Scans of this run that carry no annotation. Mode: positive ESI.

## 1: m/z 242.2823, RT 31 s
moz = { 90.9718,103.0530,104.9424,110.0348,113.0351,114.9602,130.0771,132.0544,141.0787,145.9668,146.9616,149.9453,151.9852,157.0631,166.0633,168.0751,168.0932,173.9764,178.0740,181.0923,196.1113,212.0676,212.1076,213.1111,234.9955,239.8814,240.0996,240.1616 };
intensity = { 9,9,10,8,9,8,9,11,10,9,9,9,10,24,8,16,9,9,9,9,12,13,9,10,9,9,100,10 };

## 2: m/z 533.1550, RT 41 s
moz = { 97.0268,155.0325,160.0175,182.0336,191.0382,191.1201,200.0426,219.0209,242.0520,251.0569,254.0598,263.0594,264.0583,272.0644,279.0397,281.0722,321.0512,323.0843,332.0846,344.0831,353.0901,362.0961,363.0515,363.0986,364.0914,381.0650,405.0584,441.0891 };
intensity = { 15,8,6,17,64,6,35,6,18,10,10,27,8,59,21,25,25,6,14,15,70,100,7,12,9,6,7,7 };

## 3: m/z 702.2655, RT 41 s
moz = { 85.0272,91.0377,127.0380,145.0484,163.0593,164.0640,272.0642,281.0735,325.1122,332.0836,343.1228,353.0897,357.2145,362.0964,363.0952,365.1047 };
intensity = { 4,6,7,36,100,9,12,7,31,4,8,11,11,73,7,32 };

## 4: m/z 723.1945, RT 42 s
moz = { 252.0718,381.0789,382.0826,383.0789,384.1114 };
intensity = { 6,100,14,16,7 };

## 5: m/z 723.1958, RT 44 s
moz = { 323.0508,381.0791,382.0851,383.0792,384.1060,483.1020 };
intensity = { 5,100,20,12,5,5 };

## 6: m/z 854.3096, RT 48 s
moz = { 126.0546,138.0543,139.0599,144.0646,147.0634,168.0673,169.0672,173.9221,186.0772,197.0462,201.0597,204.0867,205.0869,206.0898,263.1241,365.1053,366.1367,511.1623,512.1650,513.1761 };
intensity = { 8,19,6,6,6,10,5,4,21,5,5,100,11,8,4,18,26,84,24,5 };

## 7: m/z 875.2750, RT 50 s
moz = { 186.0787,272.0627,353.0887,362.0968,363.0992,364.0911,366.1377,533.1520,533.6534 };
intensity = { 6,9,10,100,15,5,7,10,8 };

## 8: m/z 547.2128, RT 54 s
moz = { 146.0597,188.0703,189.0741,205.0970 };
intensity = { 13,100,14,23 };

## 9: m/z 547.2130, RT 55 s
moz = { 146.0606,188.0704,189.0738,205.0968 };
intensity = { 13,100,16,22 };

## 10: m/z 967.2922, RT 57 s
moz = { 85.0296,256.1222,276.9977,279.0894,293.3655,365.1034,366.1084,366.1347,435.1202,481.0059,525.1700,556.6669,566.1439,567.0762,575.0334,581.0748,604.2089,625.0553,625.1779,625.2784,626.1830,627.1805,629.7205,641.1450,652.0232,676.6115,706.0748,921.9944 };
intensity = { 6,4,4,7,4,100,11,7,5,5,4,4,4,4,4,4,10,4,49,5,9,8,4,8,4,5,5,10 };

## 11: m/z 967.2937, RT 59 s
moz = { 109.0305,138.0558,160.1032,258.1080,305.0854,341.2508,365.1036,366.1107,367.1083,417.0410,503.2221,505.0693,511.5375,540.0988,566.6121,569.7586,604.1921,625.1794,626.0749,626.1825,627.1875,628.1935,629.1978,629.7261,641.1497,652.1448,922.0069,923.0120 };
intensity = { 7,7,6,5,10,7,100,18,14,5,5,5,5,6,5,6,7,57,5,30,13,5,6,6,6,5,7,5 };

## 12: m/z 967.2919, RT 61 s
moz = { 145.0500,261.0385,331.0491,365.1048,366.1050,366.1697,380.0544,435.0121,435.1116,448.9372,449.1563,482.0350,503.0792,552.9485,584.9720,597.8560,603.1964,616.4302,625.1756,626.1857,629.6990,630.2079,641.1427,646.6682,741.1793,838.3941,922.0032,922.0817 };
intensity = { 6,7,6,100,13,9,8,6,6,5,7,7,6,7,8,7,7,6,48,23,6,7,6,6,6,6,7,6 };

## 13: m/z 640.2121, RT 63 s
moz = { 126.1485,136.0617,136.1108,137.0634,145.0501,224.9489,249.2898,251.0002,261.0292,262.0352,298.0958,299.1033,300.0973,308.9926,316.9442,329.9576,334.0544,347.1036,359.0002,361.9972,363.1024,365.1060,381.0783,387.4341,412.9143,427.0384,540.8936,547.7719 };
intensity = { 7,100,14,7,7,8,7,9,8,6,46,12,7,9,7,8,8,8,13,8,8,8,6,9,7,7,7,8 };

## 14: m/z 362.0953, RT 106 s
moz = { 91.0536,97.0288,103.0573,107.0837,115.0375,127.0388,129.0226,132.0228,144.0222,145.0475,149.0327,161.0311,162.0330,163.0570,170.0374,174.0320,176.0347,182.0261,191.0331,213.0033,220.8765,242.0483,261.8919,271.8861,321.0544,339.2189,347.0952,353.0881 };
intensity = { 51,53,41,47,46,100,44,53,42,80,51,51,42,77,41,53,45,51,51,41,47,44,40,40,71,42,57,44 };

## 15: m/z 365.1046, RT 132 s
moz = { 99.0666,139.0395,156.0019,163.0318,171.0033,191.0371,195.9844,203.0511,204.0048,211.8966,225.0444,239.0025,256.9021,270.9224,281.1421,290.9019,296.8590,299.1961,310.8790,311.8683,320.0770,321.9434,327.8450,334.8834,347.0888,354.6779,362.8639,365.1051 };
intensity = { 16,9,10,11,10,12,10,19,15,9,9,10,10,11,13,13,11,10,10,11,13,9,10,10,14,12,10,100 };

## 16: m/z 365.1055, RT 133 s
moz = { 95.0169,112.0359,123.1214,134.9606,162.9835,171.9196,174.0295,203.0483,216.1017,217.1551,226.8462,233.0713,236.9967,237.0365,248.1298,260.9679,261.8807,270.8940,297.8908,314.8701,316.8805,318.3792,319.0606,320.8741,328.3635,347.1043,355.2434,365.1046 };
intensity = { 9,8,7,9,7,7,7,19,7,7,7,8,7,7,7,7,7,7,9,9,7,7,7,8,7,7,7,100 };

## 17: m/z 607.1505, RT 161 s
moz = { 146.0718,279.0867,301.0718,302.0744,303.0694,329.0652,371.0701 };
intensity = { 4,6,100,17,11,10,4 };

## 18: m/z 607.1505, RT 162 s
moz = { 97.0390,145.0524,152.0592,167.1157,186.0770,204.0418,212.1339,219.0221,243.9574,244.0878,274.1461,279.0885,301.0727,302.0743,320.1017,322.9570,325.2188,329.0669,339.9444,351.0442,371.1851,415.1671,416.8701,432.0193,487.9934,517.1728,532.9886,534.0860 };
intensity = { 12,13,10,10,11,10,11,10,10,17,11,13,100,29,11,14,12,17,11,11,12,13,11,14,11,12,16,13 };

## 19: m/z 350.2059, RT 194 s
moz = { 84.0771,85.0644,95.0731,99.0472,101.0591,102.0889,112.0464,121.0303,121.0959,123.1168,135.0437,143.0933,144.0939,145.0490,154.0662,170.0765,176.0890,184.0947,184.1729,202.1069,202.1407,216.1223,228.1200,231.0181,232.9802,243.1509,246.1047,254.8668 };
intensity = { 7,6,7,16,6,12,7,6,7,12,6,7,6,29,7,7,11,6,7,100,6,7,17,6,7,6,7,6 };

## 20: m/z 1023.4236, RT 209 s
moz = { 104.0521,133.0610,161.0733,172.0685,183.1488,211.1409,217.0822,264.1033,303.1115,435.1623,512.2935,555.7675,556.2701,566.2090,604.2880,644.7799,653.2579,653.7832,665.2464,694.2827,696.3682,709.8103,710.2913,710.3303,712.7682,825.3236,825.8257,1017.3779 };
intensity = { 29,100,23,34,87,24,26,40,81,32,37,26,35,40,48,35,25,35,37,37,32,27,24,30,27,34,35,25 };

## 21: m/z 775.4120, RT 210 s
moz = { 101.0691,110.0696,116.0701,169.1315,183.1491,197.1277,211.1448,212.1002,230.1138,252.1106,280.1629,282.1786,298.1752,306.1929,332.1872,413.7250,420.2330,427.7095,448.2279,462.2453,476.2372,522.7922,525.7728,568.2963,576.2881,691.3500,729.4037,763.4139 };
intensity = { 41,47,68,100,83,68,94,35,46,56,93,47,40,42,36,55,43,79,69,47,58,44,34,38,47,67,56,46 };

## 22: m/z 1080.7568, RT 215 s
moz = { 104.0528,133.0608,157.1096,183.1512,264.0958,511.0928,550.3277,579.0200,588.0190,693.0509,715.7298,778.0865,820.4163,857.4601,890.1184,891.1384,994.7219,1031.7526,1051.5839,1051.7537,1052.0469,1055.7753,1056.0042,1056.2448,1056.5261,1070.6157,1076.2628,1080.7554 };
intensity = { 20,16,20,24,18,13,13,19,27,20,17,20,20,20,27,15,14,14,14,19,14,25,26,19,18,13,25,100 };

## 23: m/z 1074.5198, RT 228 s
moz = { 84.0592,86.0982,147.0469,183.1464,188.0870,189.1190,204.0843,211.1415,212.1472,216.0935,278.0879,286.1757,287.1771,292.1688,294.1839,365.1068,366.1420,383.7228,504.7541,775.6813,847.9384,902.4261,924.4824,946.7620,997.3965,1023.7426,1027.0018,1052.5271 };
intensity = { 8,16,7,32,12,16,12,13,20,8,7,100,21,8,8,11,11,7,8,10,8,7,8,8,9,8,7,11 };

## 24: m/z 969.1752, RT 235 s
moz = { 311.0803,367.0349,385.0486,386.0552,513.0722,659.1018,660.1043,661.0980,662.1027 };
intensity = { 14,5,13,5,5,100,24,11,4 };

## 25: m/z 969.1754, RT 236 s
moz = { 311.0796,313.0779,385.0475,513.0631,659.1014,660.1025,661.0950 };
intensity = { 16,5,17,6,100,31,12 };

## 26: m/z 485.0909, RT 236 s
moz = { 108.0439,139.0488,156.0105,156.0764,157.0766,160.0780,218.0227,236.0369,245.1042,306.0590,311.0797,312.0824,313.0778,330.0558,349.0270,350.0361,352.0149,367.0362,368.0466,370.0248,371.0294,385.0480,385.0915,386.0525,387.0481,388.0397,389.0388,403.0572 };
intensity = { 12,10,33,84,9,7,29,9,20,7,74,12,11,14,31,7,10,43,12,21,8,100,15,25,9,7,7,8 };

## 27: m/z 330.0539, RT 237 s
moz = { 92.0480,93.0736,105.0319,108.0460,125.9811,127.0550,134.9767,141.0580,149.0589,154.0608,155.0697,156.0754,170.0561,173.0597,176.0811,180.0097,193.0291,194.0216,202.1073,212.0354,214.0851,214.9898,230.0789,245.1051,260.1111,262.2991,270.0473,311.0763 };
intensity = { 32,24,22,80,19,20,21,21,20,30,43,100,19,23,20,44,31,31,47,28,31,28,39,32,26,19,24,40 };

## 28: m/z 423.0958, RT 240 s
moz = { 92.0508,106.0653,108.0430,112.9106,113.0233,124.0345,130.0656,140.0461,141.0530,154.0604,155.0688,156.0755,157.0784,204.0638,218.0215,220.0607,221.0656,240.0332,244.0953,245.1028,246.1040,268.0287,286.0320,311.0840,365.1552,385.0460,395.1047,423.0943 };
intensity = { 14,8,27,7,10,10,14,7,8,14,9,100,16,16,37,87,12,10,15,10,9,23,8,12,9,7,7,47 };

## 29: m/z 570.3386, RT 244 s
moz = { 86.0923,104.1061,111.0385,114.0564,124.9985,141.0791,155.0110,157.0614,179.1144,184.0725,185.0710,186.1068,202.1010,229.1424,233.0620,251.1544,260.0244,344.2426,363.1249,387.0349,407.1255,416.7605,433.9552,452.2400,472.0311,552.3318,553.3327,570.3387 };
intensity = { 5,31,6,5,8,5,8,5,5,100,15,5,5,7,5,5,6,5,5,5,5,5,5,9,5,15,7,6 };

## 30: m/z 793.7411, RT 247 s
moz = { 101.0691,169.1338,183.1471,185.0552,185.0919,197.1282,203.0672,211.1432,213.0853,228.1725,231.0587,238.1168,257.0751,284.1221,298.1721,302.1317,339.2049,351.1989,425.1289,443.1418,514.1776,515.1786,706.8939,717.0654,755.4169,763.9276,764.4266,764.9327 };
intensity = { 24,20,60,19,18,20,36,38,100,23,48,18,20,62,19,17,44,20,25,35,36,17,20,25,20,52,73,46 };

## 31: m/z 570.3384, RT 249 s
moz = { 104.1071,125.0057,139.0535,157.1213,181.0273,184.0739,200.9667,210.8533,218.8958,243.1251,244.1750,257.1029,275.2039,279.0946,285.1664,291.0909,292.0984,293.0805,294.2548,362.9094,376.8524,398.1271,452.2401,474.4100,513.7791,552.3260,568.3258,570.3445 };
intensity = { 20,5,5,5,6,100,5,6,5,6,5,5,5,7,7,12,8,5,6,6,5,13,8,6,6,6,7,6 };

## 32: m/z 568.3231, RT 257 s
moz = { 104.1055,105.1181,124.0873,124.9947,136.9216,155.1070,184.0738,185.0797,191.7743,197.1124,197.1356,243.1207,244.1565,267.0276,300.8699,335.3822,365.6529,404.8629,412.2100,425.0158,441.1749,453.2105,469.9825,472.8225,490.1087,496.9496,549.2996,568.3188 };
intensity = { 19,12,15,16,11,11,100,16,11,11,13,20,11,12,11,13,12,12,12,11,12,12,11,11,11,11,13,35 };

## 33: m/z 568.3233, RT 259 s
moz = { 104.1065,125.0947,150.8899,184.0727,184.1083,185.0780,200.1363,217.0293,217.9851,226.1283,228.1387,241.0724,265.9469,272.0996,282.9786,294.2105,311.0510,321.1058,326.9710,350.0396,358.1609,397.4213,405.1229,446.8382,473.2505,492.8146,546.8654,568.3254 };
intensity = { 36,11,11,100,13,19,11,11,11,11,22,11,12,11,11,12,12,13,12,11,12,11,12,13,12,13,16,13 };

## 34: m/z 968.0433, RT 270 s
moz = { 136.0775,169.1333,170.1333,183.1482,197.1273,211.1455,231.1148,271.1788,280.1641,282.1803,298.1725,316.1812,325.1882,334.1855,365.2044,379.2334,426.2283,523.2960,538.8197,577.8232,586.8286,603.3480,608.3725,692.3388,729.4034,735.3998,834.4443,939.5380 };
intensity = { 43,100,27,49,42,66,28,38,55,31,32,35,65,29,44,28,49,40,33,32,35,52,55,28,27,30,29,32 };

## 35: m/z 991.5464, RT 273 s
moz = { 101.0716,110.0730,136.0746,138.0540,143.1207,169.1327,183.1486,197.1272,211.1438,230.1141,268.1642,280.1654,298.1734,316.1837,325.1850,334.1844,360.1874,396.2249,426.2314,448.2276,456.2729,481.3180,509.3068,510.3063,566.3198,571.3115,622.3942,729.4045 };
intensity = { 43,34,72,38,40,93,49,100,52,54,28,60,57,29,89,33,27,34,48,46,40,27,54,32,32,30,36,42 };

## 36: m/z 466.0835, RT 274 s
moz = { 91.0821,93.0593,105.0732,108.0457,113.0334,127.0502,140.0139,154.0602,155.0693,156.0114,156.0782,158.0029,166.0638,183.0900,218.0206,232.1342,243.0860,244.0901,245.1006,246.1126,247.0514,310.0723,311.0115,311.0719,329.0211,352.9428,367.1747,466.0853 };
intensity = { 13,13,13,13,13,12,18,68,50,100,49,22,13,23,18,18,53,19,24,17,30,73,17,18,20,12,17,80 };

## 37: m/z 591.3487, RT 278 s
moz = { 105.0700,191.0862,233.1320,234.1350,278.1897,279.1940 };
intensity = { 5,5,22,4,100,21 };

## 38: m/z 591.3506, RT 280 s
moz = { 98.9777,105.0674,117.0698,136.0760,184.0708,191.0836,205.0997,233.1308,234.1396,278.1897,279.1928,349.1664 };
intensity = { 4,5,11,6,8,8,4,17,4,100,31,5 };

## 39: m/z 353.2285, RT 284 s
moz = { 101.0212,135.0785,137.0612,139.1075,140.1435,143.0032,145.0597,145.0981,147.1141,156.1063,161.0387,164.1150,171.1222,172.1152,172.8986,177.1339,184.9806,199.0662,227.1369,258.0730,277.0110,294.2402,295.2446,296.0582,307.2236,331.0746,333.7858,353.2269 };
intensity = { 11,14,11,11,16,11,15,11,12,11,11,13,13,13,11,13,11,10,12,13,12,22,14,10,10,11,11,100 };

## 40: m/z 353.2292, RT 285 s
moz = { 93.0699,95.0887,96.0800,107.0508,107.0860,121.0217,121.0852,121.0995,136.0373,137.0961,138.1409,145.1060,148.0851,167.0877,178.9844,179.0349,195.0215,236.1653,246.0707,247.0991,289.1187,294.2425,295.0590,318.1667,332.8750,351.1800,351.2121,353.2277 };
intensity = { 12,19,12,14,12,15,15,12,16,13,15,12,12,15,13,12,15,13,15,14,13,14,13,12,16,16,18,100 };

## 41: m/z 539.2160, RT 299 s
moz = { 80.0561,95.0848,156.0770,157.0844,193.1201,194.0279,210.0226,211.1340,218.0268,228.0328,274.1464,274.1996,277.0341,284.1642,287.1776,300.1530,322.1092,336.0013,340.1177,348.1259,348.1884,349.1236,366.1360,367.1367,454.9302,456.8233,473.2332,489.6862 };
intensity = { 17,17,80,23,24,22,22,16,32,32,23,16,16,23,22,16,28,22,50,24,24,19,100,23,19,16,17,18 };

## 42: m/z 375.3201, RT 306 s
moz = { 95.0848,105.0707,121.1135,135.0831,136.1179,179.0960,185.1320,186.0284,186.9379,193.1535,201.0091,202.0278,211.0641,215.1182,215.9353,226.2176,231.1210,232.9622,270.2411,270.9695,271.2464,271.2837,294.2228,298.0557,308.8565,339.1352,342.2211,373.2103 };
intensity = { 7,7,5,7,6,5,5,6,5,6,6,6,6,7,6,12,6,5,100,5,25,6,6,6,5,6,6,6 };

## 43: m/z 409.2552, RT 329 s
moz = { 84.0809,93.0660,108.0447,111.8614,112.9891,113.0778,114.0651,118.9378,128.1099,136.9355,157.1064,159.1212,162.1269,197.0825,206.1229,229.0705,229.1908,231.0304,231.0901,231.8621,283.1124,286.0972,300.1909,323.2361,332.3781,349.1736,355.1874,409.2529 };
intensity = { 13,10,7,8,9,8,7,8,9,12,9,8,8,8,8,14,7,7,8,7,8,8,10,9,8,8,9,100 };

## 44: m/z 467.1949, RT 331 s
moz = { 79.0560,92.0491,108.0632,132.8419,133.0652,139.1099,148.0728,156.0094,156.0755,159.0685,163.0630,164.0665,168.0809,179.0551,188.1436,210.0256,218.0219,219.1209,225.0891,264.1593,294.1145,312.1263,341.1963,357.1942,367.1774,405.1553,449.1938,467.1934 };
intensity = { 13,12,12,12,16,39,21,14,100,25,27,27,15,12,20,16,17,18,13,28,12,23,14,21,13,15,32,39 };

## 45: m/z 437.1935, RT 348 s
moz = { 102.0049,107.0874,119.0887,120.0855,133.8386,135.0788,189.0616,202.1156,217.0561,221.0487,234.1476,245.1053,248.1535,253.0554,255.0866,255.8587,259.0918,273.1177,303.0121,303.1152,304.1242,313.3594,323.1331,341.1635,343.0129,359.1142,369.1859,437.1934 };
intensity = { 4,5,4,4,4,4,5,4,4,3,3,4,4,4,3,3,4,4,4,16,5,4,4,4,4,4,3,100 };

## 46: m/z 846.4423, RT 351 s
moz = { 119.0851,120.0885,129.0535,135.0801,136.0832,147.0650,281.1377,282.1396,415.2103,416.2131,432.2374,437.1927 };
intensity = { 100,10,7,43,4,9,28,5,85,18,5,17 };

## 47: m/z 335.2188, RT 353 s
moz = { 95.0848,105.0325,105.0692,109.1025,115.0545,117.0698,137.0612,146.1080,154.0812,159.0811,161.0933,161.1342,164.9412,166.1561,179.0987,181.0515,183.1197,189.1269,189.9014,202.1380,205.1309,205.1537,228.8750,278.2432,285.0994,317.2099,333.2005,335.2187 };
intensity = { 10,12,18,12,10,11,12,12,11,10,11,12,10,13,10,10,10,10,14,10,10,11,11,10,10,10,13,100 };

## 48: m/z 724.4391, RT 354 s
moz = { 182.1203,184.0704,213.0733,214.1629,226.1172,242.1972,288.0542,295.2316,313.1301,335.2195,335.8411,353.2120,357.1947,359.1361,389.2875,393.1212,401.1992,411.2582,432.0942,437.1928,438.1983,439.2000,501.6093,532.2506,532.2919,591.8394,685.3870,686.3936 };
intensity = { 9,12,9,9,8,8,8,8,10,9,8,10,11,11,8,8,8,12,8,100,15,13,9,8,10,8,11,15 };

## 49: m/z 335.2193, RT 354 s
moz = { 87.0470,95.0757,107.0501,117.9600,131.0845,135.1160,139.0983,140.1130,140.1436,150.0999,166.1667,171.1171,192.1422,195.0677,203.1032,209.0590,210.9720,213.0706,229.0718,230.0436,238.1830,255.0879,275.2011,277.2268,278.2203,299.0660,319.2458,335.2175 };
intensity = { 9,8,8,10,9,8,9,8,10,8,9,9,9,9,9,8,8,8,17,8,9,9,8,9,8,8,8,100 };

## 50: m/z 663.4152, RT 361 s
moz = { 115.0908,159.0912,165.1124,211.0624,229.0760,243.0941,247.0843,251.0958,269.1035,273.1024,285.1003,287.1163,319.2278,335.2224,349.1994,351.1855,352.1957,352.2021,353.2141,369.1954,370.1942,371.1964,387.2106,388.2071,437.1880,451.9588,552.8605,663.4135 };
intensity = { 9,9,9,12,24,18,19,12,31,17,18,15,9,60,11,42,9,11,13,100,15,10,12,11,16,9,10,18 };

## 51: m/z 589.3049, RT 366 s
moz = { 124.0869,125.0927,144.0807,146.0609,160.0751,186.0295,200.1429,204.0453,218.1519,230.1512,231.1569,240.0343,246.1465,256.0991,278.1173,280.0983,293.2137,296.1299,298.1114,302.1768,310.1108,328.1195,335.2196,352.1229,424.2177,448.2136,466.2261,467.2343 };
intensity = { 63,30,32,36,30,37,37,76,30,35,37,48,42,94,30,91,35,52,80,28,63,29,28,55,32,100,74,31 };

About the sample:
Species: Homo sapiens
MS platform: maXis
Preparation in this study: Breast milk extracted with methanol or ethanol at 50% or 80%; C18 RP-UHPLC on Bruker maXis Impact, positive-mode LC-MS/MS.
Material: breast milk
Method: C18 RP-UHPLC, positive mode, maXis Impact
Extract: 50% methanol
Dataset: Breast Milk metabolomics - Solvent Screen - take 2
